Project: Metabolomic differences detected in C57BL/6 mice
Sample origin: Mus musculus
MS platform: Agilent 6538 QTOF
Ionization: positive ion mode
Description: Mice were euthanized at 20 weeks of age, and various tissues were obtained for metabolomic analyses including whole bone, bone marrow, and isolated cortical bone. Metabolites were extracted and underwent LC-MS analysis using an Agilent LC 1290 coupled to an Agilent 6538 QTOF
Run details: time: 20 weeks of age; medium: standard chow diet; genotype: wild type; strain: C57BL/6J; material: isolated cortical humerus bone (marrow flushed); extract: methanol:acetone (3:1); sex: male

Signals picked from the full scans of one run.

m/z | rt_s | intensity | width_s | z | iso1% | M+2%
635.865 | 1386 | 1.1e3 | 14 | - | - | -
420.875 | 1387 | 8.2e3 | 31 | - | - | -
298.971 | 1387 | 2.5e3 | 8 | - | - | -
626.838 | 1387 | 2.3e3 | 37 | - | - | -
718.845 | 1387 | 1.7e3 | 15 | - | - | -
860.739 | 1387 | 1.7e3 | 40 | - | - | -
990.787 | 1387 | 1.7e3 | 84 | - | - | -
820.772 | 1387 | 1.6e3 | 34 | - | - | -
981.758 | 1387 | 1.5e3 | 50 | - | - | -
1091.729 | 1387 | 1.1e3 | 53 | - | - | -
1263.736 | 1387 | 1.0e3 | 31 | - | - | -
379.907 | 1388 | 2.6e3 | 37 | - | - | -
912.771 | 1388 | 1.3e3 | 79 | - | - | -
502.923 | 1388 | 1.2e3 | 25 | - | - | -
1076.769 | 1388 | 1.2e3 | 37 | - | - | -
1132.684 | 1388 | 1.1e3 | 22 | - | - | -
282.277 | 1390 | 1.6e3 | 18 | - | - | -
792.749 | 1390 | 1.5e3 | 20 | - | - | -
746.881 | 1390 | 1.4e3 | 18 | - | - | -
955.755 | 1390 | 1.3e3 | 15 | - | - | -
413.261 | 1390 | 1.2e3 | 14 | - | - | -
928.738 | 1390 | 1.2e3 | 89 | - | - | -
355.272 | 1390 | 1.2e3 | 12 | - | - | -
1237.731 | 1390 | 1.1e3 | 31 | - | - | -
354.892 | 1391 | 2.3e3 | 33 | - | - | -
558.852 | 1391 | 2.3e3 | 78 | - | - | -
369.252 | 1391 | 1.9e3 | 30 | - | - | -
991.789 | 1391 | 1.8e3 | 102 | - | - | -
706.580 | 1391 | 1.4e3 | 60 | - | - | -
1117.735 | 1391 | 1.4e3 | 71 | - | - | -
422.875 | 1392 | 3.2e3 | 95 | - | - | -
719.843 | 1392 | 2.6e3 | 112 | - | - | -
682.794 | 1392 | 2.2e3 | 69 | - | - | -
886.755 | 1392 | 2.0e3 | 57 | - | - | -
163.125 | 1392 | 1.7e3 | 10 | - | - | -
507.324 | 1392 | 1.3e3 | 112 | - | - | -
1194.744 | 1392 | 1.1e3 | 42 | - | - | -
1064.709 | 1392 | 1.1e3 | 31 | - | - | -
540.878 | 1394 | 8.7e3 | 94 | - | - | -
556.848 | 1394 | 6.1e3 | 12 | - | - | -
269.985 | 1394 | 2.2e3 | 23 | - | - | -
149.110 | 1394 | 2.2e3 | 54 | - | - | -
609.871 | 1394 | 2.0e3 | 30 | - | - | -
317.116 | 1394 | 1.7e3 | 94 | - | - | -
252.965 | 1394 | 1.5e3 | 15 | - | - | -
996.713 | 1394 | 1.5e3 | 46 | - | - | -
871.781 | 1394 | 1.2e3 | 20 | - | - | -
1101.757 | 1394 | 1.1e3 | 67 | - | - | -
336.918 | 1395 | 7.9e3 | 97 | - | - | -
692.827 | 1395 | 7.0e3 | 93 | - | - | -
676.854 | 1395 | 6.8e3 | 86 | 1 | 20 | -
744.839 | 1395 | 5.8e3 | 80 | 1 | 13 | -
228.949 | 1395 | 1.7e3 | 42 | - | - | -
752.776 | 1395 | 1.6e3 | 29 | - | - | -
936.829 | 1395 | 1.2e3 | 14 | - | - | -
505.860 | 1395 | 1.2e3 | 14 | - | - | -
982.761 | 1395 | 1.0e3 | 26 | - | - | -
896.785 | 1396 | 4.1e3 | 90 | - | - | -
437.183 | 1396 | 3.9e3 | 84 | - | - | -
447.894 | 1396 | 3.6e3 | 60 | - | - | -
948.804 | 1396 | 2.9e3 | 50 | - | - | -
954.745 | 1396 | 1.8e3 | 83 | - | - | -
1059.777 | 1396 | 1.7e3 | 72 | - | - | -
1126.757 | 1396 | 1.5e3 | 57 | 1 | 98 | -
1048.743 | 1396 | 1.4e3 | 67 | - | - | -
1142.722 | 1396 | 1.3e3 | 68 | - | - | -
354.886 | 1398 | 2.3e3 | 33 | - | - | -
980.757 | 1398 | 1.7e3 | 65 | - | - | -
897.799 | 1398 | 1.7e3 | 86 | - | - | -
163.130 | 1398 | 1.6e3 | 27 | - | - | -
1210.713 | 1398 | 1.4e3 | 59 | - | - | -
956.738 | 1398 | 1.3e3 | 18 | - | - | -
1382.721 | 1398 | 1.3e3 | 27 | - | - | -
472.898 | 1399 | 6.7e3 | 89 | - | - | -
762.809 | 1399 | 2.9e3 | 60 | - | - | -
431.913 | 1399 | 2.4e3 | 50 | - | - | -
462.862 | 1399 | 1.9e3 | 68 | - | - | -
703.855 | 1399 | 1.9e3 | 60 | - | - | -
1084.775 | 1399 | 1.6e3 | 74 | - | - | -
291.116 | 1399 | 1.4e3 | 67 | - | - | -
1195.745 | 1399 | 1.1e3 | 75 | - | - | -
541.882 | 1399 | 1.1e3 | 26 | - | - | -
120.983 | 1400 | 6.3e3 | 11 | - | - | -
828.802 | 1400 | 5.1e3 | 86 | - | - | -
1100.744 | 1400 | 2.3e3 | 69 | - | - | -
940.805 | 1400 | 1.6e3 | 38 | - | - | -
1314.734 | 1400 | 1.5e3 | 49 | - | - | -
1304.705 | 1400 | 1.4e3 | 54 | - | - | -
975.800 | 1400 | 1.4e3 | 78 | 1 | 49 | -
650.852 | 1400 | 1.3e3 | 29 | - | - | -
908.818 | 1400 | 1.2e3 | 33 | - | - | -
752.785 | 1400 | 1.1e3 | 18 | - | - | -
1033.763 | 1400 | 1.0e3 | 38 | - | - | -
760.812 | 1402 | 6.5e3 | 93 | - | - | -
624.837 | 1402 | 6.2e3 | 98 | - | - | -
305.154 | 1402 | 5.6e3 | 104 | - | - | -
490.861 | 1402 | 2.6e3 | 57 | - | - | -
1246.746 | 1402 | 2.3e3 | 50 | - | - | -
922.799 | 1402 | 2.0e3 | 97 | - | - | -
1236.720 | 1402 | 1.9e3 | 52 | - | - | -
1034.758 | 1402 | 1.4e3 | 67 | - | - | -
1226.692 | 1402 | 1.3e3 | 46 | 1 | 55 | -
610.902 | 1402 | 1.3e3 | 27 | - | - | -
1158.703 | 1402 | 1.2e3 | 69 | - | - | -
301.134 | 1402 | 1.2e3 | 10 | - | - | -
804.838 | 1402 | 1.2e3 | 11 | - | - | -
488.867 | 1403 | 5.8e3 | 105 | - | - | -
854.815 | 1403 | 2.8e3 | 82 | - | - | -
870.783 | 1403 | 2.3e3 | 38 | - | - | -
1168.732 | 1403 | 2.2e3 | 56 | - | - | -
460.919 | 1403 | 1.8e3 | 54 | - | - | -
761.829 | 1403 | 1.8e3 | 10 | - | - | -
1074.741 | 1403 | 1.7e3 | 72 | - | - | -
1152.761 | 1403 | 1.6e3 | 48 | - | - | -
1142.738 | 1403 | 1.3e3 | 16 | - | - | -
367.030 | 1403 | 1.2e3 | 38 | - | - | -
333.150 | 1403 | 1.2e3 | 8 | - | - | -
792.749 | 1403 | 1.2e3 | 18 | - | - | -
1024.728 | 1403 | 1.0e3 | 44 | - | - | -
556.856 | 1405 | 5.9e3 | 60 | 1 | 27 | -
198.121 | 1405 | 3.6e3 | 25 | - | - | -
880.816 | 1405 | 2.9e3 | 61 | - | - | -
694.824 | 1405 | 2.9e3 | 93 | - | - | -
228.954 | 1405 | 1.9e3 | 41 | - | - | -
898.783 | 1405 | 1.7e3 | 75 | - | - | -
355.272 | 1405 | 1.2e3 | 19 | - | - | -
1110.774 | 1406 | 3.6e3 | 59 | 1 | 29 | -
231.053 | 1406 | 2.7e3 | 49 | - | - | -
718.835 | 1406 | 1.7e3 | 35 | - | - | -
499.901 | 1406 | 1.6e3 | 20 | - | - | -
635.874 | 1406 | 1.6e3 | 23 | - | - | -
203.061 | 1406 | 1.4e3 | 46 | - | - | -
664.883 | 1406 | 1.2e3 | 22 | - | - | -
295.936 | 1406 | 1.1e3 | 22 | - | - | -
842.844 | 1406 | 1.0e3 | 11 | - | - | -
1042.788 | 1407 | 4.4e3 | 69 | - | - | -
964.773 | 1407 | 4.2e3 | 74 | 1 | 25 | -
830.796 | 1407 | 2.6e3 | 53 | - | - | -
923.804 | 1407 | 2.6e3 | 46 | - | - | -
771.836 | 1407 | 2.0e3 | 11 | - | - | -
625.863 | 1407 | 1.9e3 | 14 | - | - | -
311.923 | 1407 | 1.6e3 | 12 | - | - | -
732.862 | 1407 | 1.5e3 | 20 | - | - | -
303.135 | 1407 | 1.5e3 | 18 | - | - | -
199.125 | 1407 | 1.4e3 | 37 | - | - | -
165.135 | 1407 | 1.4e3 | 18 | - | - | -
965.791 | 1407 | 1.3e3 | 57 | - | - | -
206.890 | 1407 | 1.2e3 | 38 | - | - | -
126.973 | 1409 | 2.8e3 | 31 | - | - | -
626.838 | 1409 | 2.3e3 | 22 | - | - | -
1016.791 | 1409 | 2.0e3 | 76 | - | - | -
406.944 | 1409 | 1.5e3 | 50 | - | - | -
1058.771 | 1409 | 1.4e3 | 46 | - | - | -
736.849 | 1409 | 1.2e3 | 11 | - | - | -
338.337 | 1409 | 1.2e3 | 42 | - | - | -
1178.759 | 1410 | 2.7e3 | 68 | 1 | 44 | -
269.991 | 1410 | 2.6e3 | 15 | - | - | -
282.271 | 1410 | 2.0e3 | 48 | - | - | -
368.423 | 1410 | 1.7e3 | 10 | - | - | -
149.115 | 1410 | 1.4e3 | 19 | - | - | -
745.845 | 1410 | 1.1e3 | 11 | - | - | -
242.277 | 1410 | 1.0e3 | 19 | - | - | -
176.062 | 1411 | 4.6e3 | 23 | - | - | -
761.820 | 1411 | 2.0e3 | 15 | - | - | -
709.819 | 1411 | 1.7e3 | 23 | - | - | -
868.837 | 1411 | 1.6e3 | 63 | - | - | -
1220.748 | 1411 | 1.4e3 | 35 | - | - | -
153.116 | 1411 | 1.0e3 | 16 | - | - | -
404.912 | 1413 | 6.5e3 | 25 | - | - | -
499.894 | 1413 | 1.5e3 | 42 | - | - | -
168.151 | 1413 | 1.4e3 | 10 | - | - | -
502.931 | 1413 | 1.2e3 | 10 | - | - | -
1102.743 | 1413 | 1.2e3 | 61 | - | - | -
326.870 | 1413 | 1.2e3 | 16 | - | - | -
1032.760 | 1414 | 2.6e3 | 65 | - | - | -
354.892 | 1414 | 2.1e3 | 50 | - | - | -
966.770 | 1414 | 1.7e3 | 60 | - | - | -
913.765 | 1414 | 1.3e3 | 22 | - | - | -
664.874 | 1414 | 1.1e3 | 16 | - | - | -
176.141 | 1415 | 4.0e3 | 23 | - | - | -
231.058 | 1415 | 2.2e3 | 41 | - | - | -
490.868 | 1415 | 1.9e3 | 8 | - | - | -
528.902 | 1415 | 1.4e3 | 19 | - | - | -
437.867 | 1415 | 1.3e3 | 42 | - | - | -
432.911 | 1415 | 1.1e3 | 27 | - | - | -
668.853 | 1415 | 1.0e3 | 10 | - | - | -
252.965 | 1417 | 1.9e3 | 19 | - | - | -
802.797 | 1417 | 1.7e3 | 8 | - | - | -
1008.780 | 1417 | 1.5e3 | 29 | - | - | -
610.910 | 1417 | 1.3e3 | 12 | - | - | -
596.894 | 1417 | 1.3e3 | 68 | - | - | -
598.842 | 1418 | 2.3e3 | 29 | - | - | -
296.289 | 1418 | 2.3e3 | 46 | - | - | -
288.150 | 1418 | 1.2e3 | 52 | - | - | -
372.252 | 1418 | 1.1e3 | 16 | - | - | -
907.813 | 1420 | 1.6e3 | 26 | - | - | -
551.346 | 1420 | 1.2e3 | 29 | - | - | -
168.156 | 1420 | 1.2e3 | 18 | - | - | -
446.886 | 1420 | 1.2e3 | 15 | - | - | -
204.058 | 1421 | 2.0e3 | 41 | - | - | -
